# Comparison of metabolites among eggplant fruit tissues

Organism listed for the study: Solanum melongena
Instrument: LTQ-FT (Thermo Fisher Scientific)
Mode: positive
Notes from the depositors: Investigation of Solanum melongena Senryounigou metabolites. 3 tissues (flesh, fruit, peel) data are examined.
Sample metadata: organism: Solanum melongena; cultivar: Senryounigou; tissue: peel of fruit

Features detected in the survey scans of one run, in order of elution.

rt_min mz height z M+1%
38.21 1046.664 9.2e3 1 78
38.21 497.320 8.8e3 1 13
38.21 353.268 7.4e3 - -
38.21 1029.636 6.4e3 1 66
38.21 515.332 5.8e3 - -
38.21 532.329 5.2e3 1 26
38.21 515.340 4.9e3 - -
38.28 992.609 6.5e3 1 56
38.32 597.303 1.9e4 1 46
38.32 235.181 1.4e4 - -
38.36 614.330 7.8e3 1 25
38.40 478.292 1.1e5 1 30
38.40 478.277 1.6e4 1 24
38.40 1074.591 9.3e3 1 60
38.40 955.580 5.4e3 - -
38.43 478.310 6.0e3 - -
38.43 239.143 5.2e3 - -
38.55 655.390 1.1e4 1 32
38.55 672.417 9.0e3 1 33
38.64 235.180 1.6e4 1 13
38.82 515.322 1.3e4 - -
38.82 532.348 7.7e3 1 28
38.99 449.266 4.7e3 1 46
39.03 293.211 1.1e4 1 24
39.08 235.180 1.6e4 1 17
39.16 714.507 5.1e3 - -
39.39 235.180 1.6e4 - -
39.44 833.518 1.0e4 - -
39.48 738.508 5.8e3 - -
39.53 293.211 4.3e3 - -
39.66 599.410 1.3e4 1 9
39.75 235.181 1.4e4 - -
39.75 709.481 4.7e3 1 56
39.98 834.521 4.8e3 - -
40.02 540.613 4.3e3 - -
40.16 235.181 1.4e4 - -
40.16 707.465 5.3e3 - -
40.30 745.502 6.1e3 - -
40.39 708.468 4.2e3 - -
40.44 507.271 8.8e3 1 51
40.48 524.299 5.3e3 - -
40.52 235.181 1.4e4 - -
40.77 235.180 1.7e4 - -
40.80 380.032 8.9e3 - -
40.80 534.364 5.4e3 - -
40.87 521.306 4.8e3 - -
40.90 454.293 1.9e5 1 17
40.90 227.143 8.1e3 - -
40.90 227.145 8.0e3 - -
40.90 907.553 6.4e3 - -
40.90 907.606 6.3e3 - -
40.90 260.164 5.9e3 2 49
40.90 227.147 5.3e3 - -
40.90 1426.908 5.0e3 - -
40.93 907.578 4.8e4 1 50
40.93 454.279 2.1e4 1 19
40.93 454.300 2.0e4 1 13
40.93 520.372 1.7e4 1 28
40.93 973.535 7.8e3 1 39
40.93 454.265 7.5e3 1 33
40.93 973.502 7.1e3 1 42
40.93 173.443 6.4e3 3 28
40.93 907.633 6.1e3 - -
40.93 973.663 4.8e3 1 56
40.93 454.313 4.7e3 - -
40.95 520.339 7.5e5 1 32
40.95 973.626 6.5e4 1 57
40.95 521.354 3.4e4 1 9
40.95 260.166 3.4e4 2 40
40.95 260.168 2.4e4 2 35
40.95 260.170 2.3e4 - -
40.95 521.370 1.1e4 - -
40.95 1039.531 1.1e4 1 43
40.95 1039.569 8.8e3 1 49
40.95 260.175 8.7e3 2 40
40.95 521.306 6.8e3 1 33
40.95 260.177 6.3e3 - -
40.95 173.443 4.9e3 3 37
40.95 173.447 4.3e3 3 34
40.98 1039.671 1.0e5 1 54
40.98 1039.604 1.3e4 1 58
40.98 260.159 8.8e3 2 33
40.98 260.162 6.4e3 2 46
40.98 973.685 5.3e3 1 63
40.98 1427.914 4.6e3 - -
41.01 520.356 8.3e4 1 33
41.01 520.328 7.4e4 - -
41.01 1140.656 1.3e4 1 38
41.01 520.289 1.1e4 - -
41.01 520.379 1.0e4 1 29
41.01 1128.614 8.7e3 1 76
41.01 1039.738 8.5e3 1 56
41.01 260.157 7.1e3 - -
41.01 173.444 5.9e3 3 30
41.04 520.349 1.1e5 - -
41.04 1039.712 5.4e3 - -
41.07 1226.797 6.5e3 1 60
41.10 260.172 1.5e4 2 33
41.17 235.180 1.5e4 - -
41.17 811.418 5.9e3 - -
41.48 235.180 1.6e4 1 19
41.48 833.518 6.7e3 1 45
41.48 709.481 4.3e3 - -
41.53 745.502 5.6e3 1 40
41.71 295.227 6.9e3 - -
41.89 583.415 8.6e3 1 59
42.06 433.235 6.6e3 - -
42.18 260.165 6.7e3 - -
42.27 520.357 2.3e4 1 37
42.27 520.328 2.2e4 1 31
42.27 235.180 1.6e4 - -
42.30 520.340 2.3e5 1 34
42.30 1039.672 1.3e4 1 61
42.30 260.166 9.8e3 2 45
42.30 260.168 7.1e3 2 23
42.30 260.170 6.0e3 2 21
42.34 520.372 4.7e3 1 28
42.37 520.350 2.1e4 1 54
42.37 1226.797 7.3e3 1 70
42.37 520.366 5.8e3 1 55
42.77 235.180 1.7e4 1 14
42.91 235.181 1.6e4 - -
43.09 235.181 1.4e4 - -
43.17 573.304 2.1e4 1 32
43.17 295.227 4.3e3 - -
43.21 555.293 1.7e4 1 43
43.30 1102.701 1.1e4 - -
43.38 1118.690 5.6e3 - -
43.42 1133.745 8.2e3 - -
43.46 775.536 2.3e4 1 52
43.50 613.483 6.1e4 1 38
43.50 1101.698 1.5e4 - -
43.58 1118.723 2.6e4 1 73
43.58 954.616 1.8e4 1 62
43.58 738.508 1.0e4 1 48
43.58 707.465 9.6e3 1 67
43.58 937.589 9.3e3 1 62
43.58 613.496 7.0e3 - -
43.58 613.471 4.8e3 - -
43.58 1103.704 4.7e3 - -
43.62 378.035 1.6e4 - -
43.70 1132.741 1.1e4 - -
43.78 338.342 5.4e3 - -
43.78 478.293 4.3e3 1 28
43.99 235.181 1.3e4 - -
44.03 736.492 8.9e3 1 45
44.12 338.342 7.1e3 1 30
44.21 235.180 1.6e4 1 15
44.35 235.180 1.6e4 1 15
44.48 235.181 1.6e4 - -
44.48 338.342 8.1e3 - -
44.85 711.496 4.3e3 - -
44.90 235.180 1.5e4 - -
45.60 235.180 1.6e4 - -
45.69 235.181 1.5e4 - -
46.54 585.451 5.2e3 1 31
46.58 235.180 1.6e4 - -
46.63 764.531 1.1e4 - -
47.48 509.288 5.7e3 - -
47.61 235.180 1.5e4 - -
47.69 391.284 2.8e4 1 18
47.78 235.180 1.5e4 1 13
48.17 235.180 2.0e4 1 14
48.31 724.492 4.9e3 1 53
48.40 235.180 1.8e4 - -
49.20 235.181 1.2e4 1 21
49.31 235.180 1.4e4 1 17
50.02 235.180 1.5e4 - -
50.35 1124.707 4.7e3 - -
50.78 235.181 1.3e4 1 15
50.87 235.180 1.4e4 1 14
51.30 376.038 2.1e4 1 11
51.30 1134.748 4.7e3 1 21
51.34 1139.653 3.5e4 1 68
51.34 235.180 1.7e4 - -
51.34 778.538 9.5e3 1 41
51.34 1125.683 6.4e3 - -
51.34 1139.614 5.1e3 1 68
51.34 1139.697 5.1e3 1 62
51.38 380.032 1.2e4 1 18
51.85 235.180 1.4e4 1 13
52.04 235.181 1.4e4 - -
52.04 380.032 7.9e3 - -
52.27 235.181 1.3e4 - -
52.71 380.032 7.2e3 - -
52.99 235.181 1.0e4 - -
53.24 235.181 1.0e4 - -
53.67 235.181 1.1e4 - -
53.72 378.036 8.0e3 - -
54.01 897.628 5.8e3 - -
54.05 282.279 1.7e4 1 14
54.09 1123.676 2.3e4 - -
54.56 380.032 6.8e3 - -
54.66 714.552 1.9e4 1 54
54.66 235.180 1.3e4 - -
54.71 1132.740 1.9e4 1 82
54.75 806.579 4.5e3 1 53
54.85 792.563 7.9e3 1 71
54.99 613.483 1.8e4 1 36
55.57 235.180 1.2e4 1 16
55.57 1123.704 5.7e3 - -
55.67 1124.679 1.5e4 - -
55.86 235.181 1.0e4 - -
55.91 1124.709 4.6e3 - -
56.06 871.574 5.8e3 1 68
56.50 568.428 6.5e3 - -
56.55 551.425 1.3e4 1 45
56.60 714.552 1.6e4 1 55
56.65 1139.654 4.2e4 1 71
56.65 1139.614 6.9e3 1 61
56.65 1133.711 4.3e3 - -
56.74 235.180 1.1e4 - -
